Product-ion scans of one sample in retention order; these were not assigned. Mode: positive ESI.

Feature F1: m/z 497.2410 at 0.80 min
```
89.0593/15
337.2033/6
436.9969/8
457.7628/20
497.2336/100
```

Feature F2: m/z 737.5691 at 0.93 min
```
89.0580/26
436.3187/13
452.3517/9
507.2965/6
661.5057/10
679.5106/100
```

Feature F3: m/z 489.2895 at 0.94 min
```
229.1565/11
407.9628/9
429.1535/5
473.1381/12
489.2851/100
```

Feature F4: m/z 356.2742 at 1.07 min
```
84.0815/10
184.1697/100
314.9218/18
```

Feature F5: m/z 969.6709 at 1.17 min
```
182.9964/24
313.2172/3
389.2021/100
619.4098/6
679.3457/55
679.4363/83
680.4327/11
737.2137/6
826.4985/3
849.7601/9
969.6607/8
```

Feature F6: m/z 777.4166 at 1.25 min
```
267.0861/7
291.2411/5
305.2471/6
321.1711/13
329.1914/59
389.1254/15
389.2035/100
486.0618/8
487.1782/50
679.4273/19
680.4221/8
```

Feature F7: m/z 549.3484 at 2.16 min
```
89.0612/14
96.0868/4
171.1186/4
305.2497/9
399.3287/6
417.3363/100
435.3383/6
470.3810/21
```

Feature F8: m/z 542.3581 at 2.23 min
```
199.1331/100
199.1654/13
358.1699/12
```

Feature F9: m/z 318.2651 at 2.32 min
```
85.0281/100
257.1820/5
```

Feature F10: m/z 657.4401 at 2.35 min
```
89.0595/10
226.1432/13
342.2518/5
415.1861/11
416.9229/8
657.4337/100
```

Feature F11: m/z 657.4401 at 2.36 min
```
199.1335/8
309.1838/4
596.3515/7
640.3898/4
657.4331/100
```

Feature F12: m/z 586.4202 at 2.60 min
```
87.0430/100
199.1317/22
281.0767/7
346.2970/17
457.2801/9
489.2414/9
543.3793/3
```

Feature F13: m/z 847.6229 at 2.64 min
```
139.0731/5
167.0669/3
262.1354/2
359.2058/4
435.3016/100
436.3066/22
494.2498/2
500.2185/2
541.2995/2
727.1514/2
787.2146/3
847.6181/20
```

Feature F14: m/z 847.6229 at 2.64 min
```
167.0713/3
168.8700/23
301.1653/2
359.2042/7
435.3020/91
436.3060/15
787.3829/11
824.1564/19
847.6151/100
```

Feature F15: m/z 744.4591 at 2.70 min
```
101.0936/6
163.0774/10
191.1012/4
209.1162/10
313.1756/13
330.2404/6
445.2611/12
502.4015/10
639.3703/15
727.4321/10
728.4225/16
744.4521/100
```

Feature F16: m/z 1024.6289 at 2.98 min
```
89.0604/15
105.0676/9
131.0691/26
133.0859/42
177.1163/6
225.1274/15
252.1384/9
269.1539/12
373.2108/20
391.1011/14
417.2411/28
857.5154/12
907.0630/6
1007.5771/4
1008.1133/6
1008.5997/24
1024.6162/100
```

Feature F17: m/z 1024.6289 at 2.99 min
```
89.0587/21
104.1072/11
133.0835/7
617.3695/7
1007.5959/9
1024.6205/100
```

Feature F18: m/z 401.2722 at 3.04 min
```
172.1166/30
271.1677/100
351.1187/68
```

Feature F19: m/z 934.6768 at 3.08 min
```
87.0437/100
117.0897/8
175.1321/7
203.1262/9
233.1734/1
251.1833/1
261.1622/3
276.1208/2
293.1250/1
325.1269/2
368.2680/2
373.2092/2
377.2501/3
541.3973/5
917.6317/2
934.6640/27
```

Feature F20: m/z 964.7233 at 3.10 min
```
87.0422/11
115.0789/11
117.0889/43
133.0840/19
175.1326/88
233.1729/41
291.2127/28
349.2573/17
361.3673/19
465.3352/16
616.1754/30
639.4615/6
695.7783/13
846.6591/19
864.5559/4
964.7118/100
```

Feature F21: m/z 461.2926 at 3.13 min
```
86.0580/8
363.3144/4
370.2957/6
379.1582/2
461.2874/100
```

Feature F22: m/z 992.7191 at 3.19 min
```
87.0442/24
173.1155/7
175.1342/4
203.1273/12
250.1584/3
490.0550/2
862.0828/11
992.7059/100
```

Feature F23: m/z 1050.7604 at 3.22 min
```
87.0447/28
145.0853/4
203.1247/5
262.1695/3
290.2081/5
395.2521/4
969.6658/4
1034.5450/1
1050.7469/100
```

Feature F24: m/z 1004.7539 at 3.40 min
```
69.0353/29
93.0677/5
99.0785/31
115.0755/33
117.0903/20
140.0706/7
157.1201/5
158.1265/8
175.1317/17
231.1555/16
233.1768/5
327.1971/35
373.7018/7
500.2281/10
520.3424/8
558.2991/12
984.5496/11
1004.7416/100
```

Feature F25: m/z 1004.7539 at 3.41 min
```
101.0934/6
157.1220/9
558.3015/3
987.7275/6
1004.7427/100
```

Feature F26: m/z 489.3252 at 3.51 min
```
134.0885/16
151.0747/30
249.1694/22
264.0355/16
264.1402/100
265.1429/7
```

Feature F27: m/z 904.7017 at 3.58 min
```
114.9916/3
115.1137/3
117.0916/2
173.1526/10
231.1927/3
251.1830/6
309.1511/1
475.2203/1
777.3722/2
904.6929/100
```

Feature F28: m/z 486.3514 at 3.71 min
```
62.0600/25
74.1035/1
155.0096/3
216.0644/2
271.2918/1
272.2974/1
315.3381/4
345.3279/10
346.3340/100
426.2988/7
468.3340/4
469.3428/18
486.3483/4
```

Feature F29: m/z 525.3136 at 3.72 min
```
104.1074/1
179.9807/1
219.2093/1
327.1955/1
341.3010/1
464.2514/9
482.2652/16
483.2699/2
503.3117/1
509.4050/5
520.9783/1
525.3080/100
```

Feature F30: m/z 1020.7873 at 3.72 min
```
71.0883/1
101.0956/26
115.1118/13
117.0907/25
159.1382/4
173.1530/63
175.1306/6
189.1462/3
247.1886/8
291.2162/3
368.2724/5
522.3425/3
534.2932/26
534.3366/12
535.2913/3
544.3377/3
1003.7498/3
1020.7726/100
```

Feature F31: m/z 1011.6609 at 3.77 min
```
85.1021/8
111.1137/7
522.3741/2
523.3575/6
524.2825/4
525.3081/100
526.3107/34
618.2370/2
768.9664/8
889.5200/4
1011.6465/24
```

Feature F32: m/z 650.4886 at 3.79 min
```
69.0711/6
89.0583/3
97.1014/2
109.0997/5
119.0852/2
121.1007/4
133.0856/14
135.1165/4
137.1334/5
141.0900/8
177.1100/2
184.0730/48
189.1242/3
189.1626/4
260.1306/3
289.2479/3
307.2634/100
308.2690/16
309.2474/2
351.2880/2
440.3472/3
552.3298/1
575.0653/2
633.4594/5
634.4575/3
```

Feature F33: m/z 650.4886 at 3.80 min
```
149.1312/8
151.1463/7
175.0951/16
184.0724/34
189.1583/8
199.1238/21
209.1568/5
307.2633/100
308.2621/12
309.2686/4
310.2780/5
439.3443/2
568.3464/6
600.5730/3
630.2957/4
633.4599/40
634.4577/23
650.4807/92
```

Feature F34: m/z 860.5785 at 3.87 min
```
99.0801/3
101.0587/2
116.1082/5
123.1164/10
213.1593/6
215.1773/7
269.1877/3
269.2285/3
352.1289/3
470.3867/2
548.2773/5
709.5565/14
710.5607/2
727.5629/85
728.5714/22
729.1009/3
745.5740/14
746.8056/2
763.5884/12
780.6113/100
781.6121/17
843.5366/12
```

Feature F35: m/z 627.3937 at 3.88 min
```
104.1079/15
133.0835/4
177.1143/3
234.0513/3
279.0688/3
364.1761/6
415.2551/4
425.1474/3
426.2066/3
429.1603/2
570.0746/2
627.3864/100
```

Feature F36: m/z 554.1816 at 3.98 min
```
73.0478/25
73.0631/4
147.0645/1
207.0322/4
223.0631/47
224.0634/4
265.0169/1
266.9979/33
268.0038/1
268.9829/1
281.0517/29
282.0523/5
297.0819/5
341.0150/5
342.0085/1
355.0709/100
356.0704/17
371.1034/6
372.1009/2
415.0288/3
429.0817/1
473.1137/2
```

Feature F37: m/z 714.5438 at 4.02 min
```
86.0976/4
89.0584/11
133.0851/4
158.1222/2
184.0792/1
199.1382/2
283.2633/100
284.1788/5
284.2689/9
329.3057/4
531.3491/3
532.4017/5
633.1047/4
684.9062/2
697.5031/5
714.5363/11
```

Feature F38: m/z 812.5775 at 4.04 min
```
79.0548/5
83.0851/7
93.0670/7
184.0701/8
225.1602/5
231.1749/3
255.2121/3
263.2392/5
289.2534/11
379.2973/4
499.4169/2
534.2460/5
546.3294/5
643.5509/8
644.5452/5
653.2225/2
661.5552/52
662.5592/22
675.4904/3
679.5639/100
679.7924/2
680.5709/36
683.0193/4
697.5812/17
698.5687/4
733.6168/3
```

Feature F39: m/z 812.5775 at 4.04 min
```
350.1035/3
381.3136/4
392.3131/3
493.3491/8
643.5338/4
661.5528/23
662.5519/1
679.5652/100
680.5709/27
697.5752/26
715.5842/4
716.5963/2
732.6138/54
733.6125/11
759.5032/2
```

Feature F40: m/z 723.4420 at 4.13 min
```
373.2092/69
374.2112/9
715.5217/3
723.4356/100
```

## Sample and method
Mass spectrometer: 6560 Q-TOF LC/MS
Study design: Untargeted LC-HRMS lipidomics platform applied to zebrafish liver tissue.
This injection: run type: pooled QC
Study: Lipidomics of zebrafish liver tissues
Keywords: lipidomics
MassIVE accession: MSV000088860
